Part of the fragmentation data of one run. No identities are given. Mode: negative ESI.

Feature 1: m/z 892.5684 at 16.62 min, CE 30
78.959	10
100.013	9
143.118	10
152.996	22
229.203	10
281.248	100
283.120	10
303.232	10
322.020	9
570.746	13
892.574	12

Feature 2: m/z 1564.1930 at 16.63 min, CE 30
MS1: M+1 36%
57.991	16
63.956	15
65.782	18
69.154	16
78.959	86
87.976	18
91.804	23
91.809	69
141.409	19
157.286	17
168.043	82
173.296	16
497.580	21
529.178	21
562.820	20
722.614	100
739.339	23
1517.667	22

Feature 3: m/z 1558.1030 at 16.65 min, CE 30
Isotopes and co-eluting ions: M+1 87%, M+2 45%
59.331	10
67.535	9
78.959	9
79.802	9
82.494	11
89.690	10
91.828	10
107.624	10
253.217	100
255.232	88
281.249	18
303.233	57
333.745	10
459.481	12
716.519	19
766.532	38
1146.804	12
1483.113	13

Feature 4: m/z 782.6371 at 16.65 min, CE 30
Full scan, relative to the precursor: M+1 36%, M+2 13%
78.959	72
122.985	2
168.043	86
722.617	100
723.612	4

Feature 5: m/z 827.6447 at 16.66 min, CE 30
59.013	4
78.959	7
168.043	8
205.197	3
224.070	8
255.233	76
256.236	40
259.243	9
260.245	6
303.233	100
304.236	80
480.309	5
481.313	6
766.535	4
767.542	56

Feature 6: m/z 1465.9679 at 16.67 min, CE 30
97.040	57
250.141	71
336.410	100
541.740	80
710.380	91
834.706	72

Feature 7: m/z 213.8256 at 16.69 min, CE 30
50.837	96
72.762	83
84.293	88
94.482	93
97.997	98
113.673	100
115.741	87
115.961	88
144.293	97

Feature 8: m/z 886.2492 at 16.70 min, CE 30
78.959	35
96.969	10
152.996	29
223.001	14
241.012	60
259.022	3
259.242	4
283.264	100
284.267	18
297.037	4
303.233	50
304.237	10
419.255	8
420.258	2
581.308	11
582.314	3
599.320	2
881.508	2

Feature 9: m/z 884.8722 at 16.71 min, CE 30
78.959	39
96.970	9
152.996	26
223.001	14
241.012	64
241.035	3
259.022	6
259.244	4
283.264	100
283.295	2
297.040	7
303.233	49
303.266	2
419.257	10
581.313	13
634.824	2

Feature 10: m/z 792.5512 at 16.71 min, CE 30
78.959	78
154.888	13
197.232	13
239.238	91
253.218	22
281.249	79
303.232	65
375.231	100
384.973	16
393.239	20
505.237	15

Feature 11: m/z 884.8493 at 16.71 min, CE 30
59.013	3
78.959	28
96.969	8
152.996	26
223.001	12
241.012	58
259.022	5
259.243	6
283.264	100
297.038	5
303.233	59
315.048	3
419.257	11
581.309	8
599.321	3

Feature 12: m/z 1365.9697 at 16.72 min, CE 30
66.917	88
69.095	88
71.005	74
209.091	90
300.343	91
317.389	100
390.459	93
982.910	98

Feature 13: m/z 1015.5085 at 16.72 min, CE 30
73.926	23
131.886	27
147.106	24
180.921	43
310.106	27
371.007	46
417.011	100
447.016	31

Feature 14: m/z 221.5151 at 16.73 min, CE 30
54.972	66
69.024	75
161.893	91
185.100	100

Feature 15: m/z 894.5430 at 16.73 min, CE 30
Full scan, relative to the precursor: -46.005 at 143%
53.049	3
112.986	100
315.872	4
527.232	4
850.587	5

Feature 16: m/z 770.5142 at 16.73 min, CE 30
51.004	11
56.000	13
70.881	12
78.959	14
283.243	30
327.231	100
355.437	14
459.427	16
770.506	23

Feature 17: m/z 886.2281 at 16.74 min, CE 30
78.959	38
96.969	11
152.996	28
223.002	14
241.012	67
242.016	3
259.022	4
259.243	10
283.264	100
284.268	27
297.039	4
303.233	53
304.237	9
315.049	4
419.256	10
581.308	8
599.322	3
838.112	3

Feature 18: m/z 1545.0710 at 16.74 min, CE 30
59.655	16
61.096	17
73.568	16
77.576	16
106.594	20
139.345	18
139.690	18
143.950	19
147.958	19
181.867	21
255.233	100
327.231	39
327.394	22
529.107	22
1262.404	23

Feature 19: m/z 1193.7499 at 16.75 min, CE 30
52.945	17
73.964	18
87.009	44
177.866	20
290.087	100
296.696	23
445.082	21
736.622	27
907.847	25

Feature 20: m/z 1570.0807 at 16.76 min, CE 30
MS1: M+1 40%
61.572	15
66.171	17
66.322	16
91.807	77
120.836	17
159.210	18
255.233	100
282.201	24
327.232	26
404.638	22
506.371	18
762.497	26
1444.667	24

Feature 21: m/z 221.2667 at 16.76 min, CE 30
56.715	72
77.272	89
96.070	85
142.878	100

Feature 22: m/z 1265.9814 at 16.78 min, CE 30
82.952	83
134.150	81
199.867	77
316.171	100
354.871	87
548.142	87
674.894	87
1120.039	99
1171.355	92

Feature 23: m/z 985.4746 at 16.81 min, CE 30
78.959	75
160.796	76
283.267	100
622.532	86

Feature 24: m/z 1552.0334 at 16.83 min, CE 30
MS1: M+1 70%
58.218	12
65.826	13
73.993	12
123.164	13
133.378	13
196.038	14
255.231	58
281.249	96
283.242	62
327.232	100
389.758	15
615.822	16
629.562	15
762.504	53
788.516	54
998.564	17
1038.082	16
1151.031	20

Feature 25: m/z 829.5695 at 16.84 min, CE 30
168.044	7
255.233	100
256.236	53
257.238	32
279.145	7
283.244	12
303.233	67
304.236	78
305.240	62
306.240	7
311.995	7
327.234	37
338.999	7
565.548	7
762.503	29
768.541	15
769.550	58
826.037	8

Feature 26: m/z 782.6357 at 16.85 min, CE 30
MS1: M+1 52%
78.959	62
139.974	5
145.909	5
168.043	68
196.881	5
330.834	5
357.255	5
642.995	6
722.617	100

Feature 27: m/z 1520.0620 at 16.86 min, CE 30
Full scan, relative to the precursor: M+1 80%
54.020	20
61.487	21
72.467	26
81.725	26
86.871	26
90.050	25
92.873	27
101.954	25
134.484	24
138.071	29
198.682	26
255.233	100
327.230	31
631.525	26
762.499	97
1445.908	37

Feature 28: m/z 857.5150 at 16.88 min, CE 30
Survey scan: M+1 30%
281.248	100
301.845	27
327.233	61
328.235	33
540.977	29
789.525	52

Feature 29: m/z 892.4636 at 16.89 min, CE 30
55.943	69
139.866	66
198.945	77
305.356	72
456.108	73
457.189	84
481.079	78
536.231	100
603.698	79
767.098	71

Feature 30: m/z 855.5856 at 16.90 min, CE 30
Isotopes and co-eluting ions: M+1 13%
126.836	12
141.146	12
189.887	11
211.194	12
240.112	11
255.234	12
256.235	18
259.243	11
281.248	100
282.251	50
283.254	49
303.233	51
304.236	70
305.240	28
327.233	20
330.251	16
508.226	15
795.556	20

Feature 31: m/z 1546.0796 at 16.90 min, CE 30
78.959	8
91.809	21
108.827	5
115.782	6
118.381	5
140.012	21
143.457	6
165.179	7
180.841	5
196.039	6
255.232	9
281.248	100
283.243	26
327.233	58
763.506	10
788.517	32
847.365	9
1525.939	7

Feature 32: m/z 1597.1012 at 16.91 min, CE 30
63.324	20
91.806	37
109.419	19
125.069	19
140.011	24
147.946	20
238.836	23
245.082	19
281.249	100
283.239	24
327.232	39
393.764	24
437.396	20
485.572	21
528.778	20
541.571	25
1519.136	29

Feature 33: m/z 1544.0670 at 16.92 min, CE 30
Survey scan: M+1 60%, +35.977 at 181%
57.762	17
86.460	17
201.259	17
214.758	19
214.801	18
255.233	100
263.964	20
283.244	23
327.234	42
344.186	23
381.913	18
501.870	21
732.014	22
733.202	20
753.319	21
762.503	26
956.428	22
1156.283	22

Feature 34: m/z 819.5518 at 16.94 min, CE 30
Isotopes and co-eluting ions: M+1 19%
61.988	100
63.996	2
183.141	3
217.841	3
239.248	3
279.233	4
281.246	3
389.896	3
505.948	3
532.751	3

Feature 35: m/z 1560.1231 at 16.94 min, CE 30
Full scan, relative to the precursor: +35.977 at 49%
91.806	3
224.070	2
255.233	60
279.233	100
281.248	2
480.306	2
742.537	33
743.535	2
1437.088	2

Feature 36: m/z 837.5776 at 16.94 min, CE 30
74.920	14
78.959	68
130.152	13
152.995	100
283.263	28
284.268	71
285.273	50
327.232	15
328.236	34
329.241	22
483.528	17
777.551	33

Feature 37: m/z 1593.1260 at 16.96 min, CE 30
91.805	12
91.810	9
127.499	6
129.552	6
152.997	9
255.233	38
279.233	100
280.237	26
283.239	11
283.265	28
292.529	6
327.233	25
328.238	9
355.845	7
464.316	10
743.547	8
774.538	11
1237.361	8

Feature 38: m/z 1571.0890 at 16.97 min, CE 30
65.743	16
91.807	64
169.030	15
240.523	15
257.116	21
281.249	100
283.241	19
303.113	16
327.232	84
472.336	18
489.446	18
511.468	18
585.758	18
724.494	20
777.104	20
834.872	22
1149.002	23
1414.468	18

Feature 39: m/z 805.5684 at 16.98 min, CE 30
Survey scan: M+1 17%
78.959	6
168.043	7
255.233	40
256.236	45
257.239	22
258.242	6
279.233	76
280.236	100
281.239	57
282.243	14
743.544	7
744.545	13
745.548	39

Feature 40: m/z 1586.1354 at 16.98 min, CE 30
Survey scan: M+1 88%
80.995	2
91.808	16
136.057	2
168.043	3
197.453	2
255.233	33
279.233	100
280.237	3
281.248	35
334.463	2
380.084	2
742.537	17
748.114	3
768.553	17
857.987	3
972.466	2
1059.858	2

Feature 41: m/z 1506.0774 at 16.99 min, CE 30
61.592	3
63.902	4
68.840	3
85.201	3
91.804	5
91.809	8
108.317	3
115.913	3
168.043	4
210.580	4
255.233	34
256.237	5
281.248	100
282.252	23
309.524	4
747.514	16
748.513	15
1263.776	4

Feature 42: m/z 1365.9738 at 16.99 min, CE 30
95.015	77
225.904	76
282.152	87
288.719	100
325.200	87
447.673	91
530.078	91

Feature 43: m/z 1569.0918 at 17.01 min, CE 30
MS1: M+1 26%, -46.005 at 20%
78.959	25
91.809	15
122.611	4
152.996	59
283.264	100
284.267	17
303.232	18
304.237	4
419.257	6
420.258	5
437.269	4
723.492	24
724.497	7
810.521	16
968.291	5
1037.952	5
1411.688	4
1428.923	4

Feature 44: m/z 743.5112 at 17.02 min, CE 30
78.959	2
168.044	2
224.069	4
255.232	50
256.236	23
279.233	100
280.236	60
633.028	2
639.233	2

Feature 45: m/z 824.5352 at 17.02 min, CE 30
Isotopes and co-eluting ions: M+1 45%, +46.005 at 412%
63.890	16
317.208	20
327.233	100
355.676	22
556.229	26
774.547	39

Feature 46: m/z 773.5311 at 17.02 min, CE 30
78.959	58
82.029	2
90.884	2
164.060	3
168.043	79
183.807	3
257.182	3
279.233	3
281.248	46
329.249	6
330.251	5
361.909	3
379.067	3
443.102	3
475.738	3
699.222	3
713.561	100
773.523	11

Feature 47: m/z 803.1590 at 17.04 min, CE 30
78.959	2
168.042	4
224.068	2
255.233	41
256.236	6
279.233	100
280.236	15
742.539	22
743.543	8

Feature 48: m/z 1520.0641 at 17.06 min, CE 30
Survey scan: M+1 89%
61.728	8
62.445	8
76.055	10
91.809	47
93.744	9
140.012	9
179.989	10
196.037	10
245.337	9
255.233	100
283.242	43
317.756	11
327.235	72
396.485	11
539.223	11
762.507	40
1455.966	12
1481.417	14

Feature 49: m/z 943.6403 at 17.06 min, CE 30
55.042	4
142.087	5
186.077	100
254.270	5
265.088	5
434.224	5
660.078	7

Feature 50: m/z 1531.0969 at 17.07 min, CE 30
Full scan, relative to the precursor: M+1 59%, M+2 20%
78.959	2
150.971	2
152.996	5
167.387	2
168.043	3
171.008	2
248.027	3
255.233	38
281.248	100
282.252	3
320.534	2
433.819	2
572.183	3
713.552	3
747.514	30
754.395	3
815.426	2
1080.604	2

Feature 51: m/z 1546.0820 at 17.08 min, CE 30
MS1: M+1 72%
78.959	7
91.808	27
103.337	4
112.588	4
140.012	13
166.852	4
196.038	5
213.638	4
255.233	7
281.248	100
283.243	40
327.233	73
478.294	14
631.346	4
700.192	4
788.521	46
1355.016	5
1405.171	4

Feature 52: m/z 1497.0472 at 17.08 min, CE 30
52.938	4
61.965	4
65.011	4
96.020	5
152.995	7
206.207	4
255.232	35
256.234	9
281.248	100
282.251	29
311.739	5
737.818	6
745.986	6
747.516	25
748.515	27
914.861	6
1223.488	7

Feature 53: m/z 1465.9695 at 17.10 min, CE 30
76.881	100
125.873	82
495.192	96
601.149	97
1205.543	94

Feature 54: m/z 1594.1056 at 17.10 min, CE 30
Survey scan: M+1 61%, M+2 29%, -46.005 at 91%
78.959	19
91.810	20
149.314	4
150.657	4
152.336	4
152.996	51
202.601	4
226.084	4
279.234	15
280.237	4
283.264	100
303.233	8
327.233	5
419.258	17
437.267	4
723.494	19
810.521	6
1133.312	5

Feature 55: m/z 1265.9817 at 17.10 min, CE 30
50.956	59
76.899	72
97.006	71
152.173	66
329.345	96
337.934	87
746.485	88
749.698	100
785.249	90

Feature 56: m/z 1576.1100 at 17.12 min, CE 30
51.353	19
57.521	20
60.570	18
68.720	18
70.348	21
89.274	23
93.637	18
95.321	18
118.749	23
231.272	20
279.233	100
281.249	79
313.693	21
644.534	21
725.687	25
747.385	27
909.122	26
947.379	24

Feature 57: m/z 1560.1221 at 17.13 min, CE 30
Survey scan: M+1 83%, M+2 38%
78.959	3
91.809	2
168.043	4
224.069	2
255.233	39
256.236	8
279.233	100
280.236	27
742.539	21
743.543	16

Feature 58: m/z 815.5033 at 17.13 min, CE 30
78.959	8
129.848	4
140.012	5
152.995	6
255.233	32
272.824	5
281.249	100
307.264	41
308.267	10
327.232	8
328.236	6
349.798	5
379.015	5
440.257	6
685.777	5
747.518	36

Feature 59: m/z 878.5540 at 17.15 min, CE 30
59.013	8
78.959	13
166.170	7
281.248	29
303.233	100
307.264	58
327.231	26
329.249	53
564.736	9
602.891	8
746.513	15
796.391	8
818.568	41

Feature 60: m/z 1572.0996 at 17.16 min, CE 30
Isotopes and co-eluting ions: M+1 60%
51.669	7
68.427	8
68.992	8
91.807	40
114.188	9
141.786	9
281.249	100
283.242	21
327.233	53
788.518	40
928.804	16
991.263	13
1073.903	12
1074.137	11
1541.834	11

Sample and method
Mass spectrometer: Thermo Q Exactive Orbitrap
Study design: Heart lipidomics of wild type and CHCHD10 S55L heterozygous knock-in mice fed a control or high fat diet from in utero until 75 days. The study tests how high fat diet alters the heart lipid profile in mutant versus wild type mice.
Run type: pooled QC
Method: negative mode
Sample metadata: treatment: Control Diet; material: Heart; genotype: CHCHD10 S55L Het
Title: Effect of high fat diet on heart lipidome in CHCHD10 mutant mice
